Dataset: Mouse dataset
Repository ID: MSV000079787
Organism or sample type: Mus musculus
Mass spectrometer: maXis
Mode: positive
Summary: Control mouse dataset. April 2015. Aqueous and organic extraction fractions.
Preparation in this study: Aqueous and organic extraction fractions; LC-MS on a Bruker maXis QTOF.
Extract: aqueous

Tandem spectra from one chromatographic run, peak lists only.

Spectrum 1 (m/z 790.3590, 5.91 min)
101.068 32
110.068 91
120.077 65
129.100 100
136.073 32
173.134 26
183.115 30
183.148 32
187.073 42
201.123 43
215.135 26
226.120 40
230.113 27
244.116 25
245.148 33
251.150 25
377.187 27
475.258 30
599.312 26
654.332 25
671.340 26
674.890 28

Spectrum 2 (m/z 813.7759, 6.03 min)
110.071 26
120.079 78
129.101 100
136.075 50
173.096 15
181.097 15
183.111 21
201.081 17
201.125 17
213.156 13
214.115 13
217.077 15
226.121 15
227.157 18
237.126 13
244.127 21
267.152 16
313.154 17
324.150 13
332.198 17
343.197 13
756.565 13

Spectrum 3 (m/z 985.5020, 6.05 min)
120.078 24
129.103 56
136.075 100
138.052 31
157.098 24
159.091 24
195.089 29
199.175 21
201.124 29
215.139 29
226.114 25
280.160 21
283.132 22
300.114 23
311.131 22
399.239 25
474.195 24
526.259 22
694.717 24
720.357 24
818.919 23
955.470 23

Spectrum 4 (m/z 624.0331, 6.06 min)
477.988 5
540.004 12
558.018 4
622.029 100
624.034 4

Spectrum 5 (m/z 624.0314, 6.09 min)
475.993 5
477.987 5
540.005 15
558.017 4
622.028 100
624.035 3

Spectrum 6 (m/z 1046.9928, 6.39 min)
110.070 59
120.081 44
129.102 100
130.062 42
136.076 95
159.092 86
169.095 49
171.112 45
211.141 65
254.111 42
298.175 40
327.179 49
387.147 46
500.237 59
630.260 42
786.450 52
786.785 82
787.118 48
787.456 54
875.511 43
875.830 62
876.161 40

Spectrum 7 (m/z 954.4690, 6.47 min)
110.070 47
120.079 64
129.101 77
132.073 38
136.074 100
159.093 76
169.095 31
185.088 33
201.125 39
202.078 35
215.137 60
230.115 39
253.090 35
255.113 34
272.115 44
286.134 43
376.167 39
582.292 43
595.312 36
661.321 31
848.506 38
875.840 32

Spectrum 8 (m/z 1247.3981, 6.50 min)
110.071 57
120.079 100
129.101 32
136.077 28
138.063 25
183.146 35
185.128 24
211.142 24
216.097 34
226.116 26
227.099 21
284.123 46
366.180 30
436.890 25
523.867 32
524.062 36
555.688 24
659.340 24
687.602 21
690.358 22
694.365 22
1231.293 26

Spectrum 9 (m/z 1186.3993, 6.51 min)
110.068 50
120.080 100
129.101 50
136.074 48
185.126 21
187.111 20
201.086 27
212.102 28
215.138 24
219.109 24
228.171 21
241.146 21
439.231 23
512.271 21
523.879 27
532.066 21
634.069 24
670.414 19
687.598 22
689.830 26
977.506 20
1182.866 24

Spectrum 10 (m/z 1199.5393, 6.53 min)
102.053 18
110.072 31
120.079 100
129.100 45
136.074 28
191.117 16
216.093 17
226.116 18
226.152 22
235.106 17
284.122 20
541.307 15
546.488 16
550.102 16
555.883 25
658.828 15
659.085 16
659.332 15
687.101 22
694.366 15
848.772 15
887.760 16

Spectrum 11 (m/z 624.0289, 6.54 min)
475.991 4
477.989 6
540.004 14
558.015 4
622.027 100

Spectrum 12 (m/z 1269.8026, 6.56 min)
110.071 29
120.080 100
129.100 36
136.072 34
169.097 20
185.128 18
226.156 16
240.131 17
258.103 24
284.122 39
523.866 16
533.069 17
550.096 17
550.475 16
599.315 17
654.586 24
682.857 17
687.365 23
694.362 25
887.455 19
888.111 20
1089.135 19
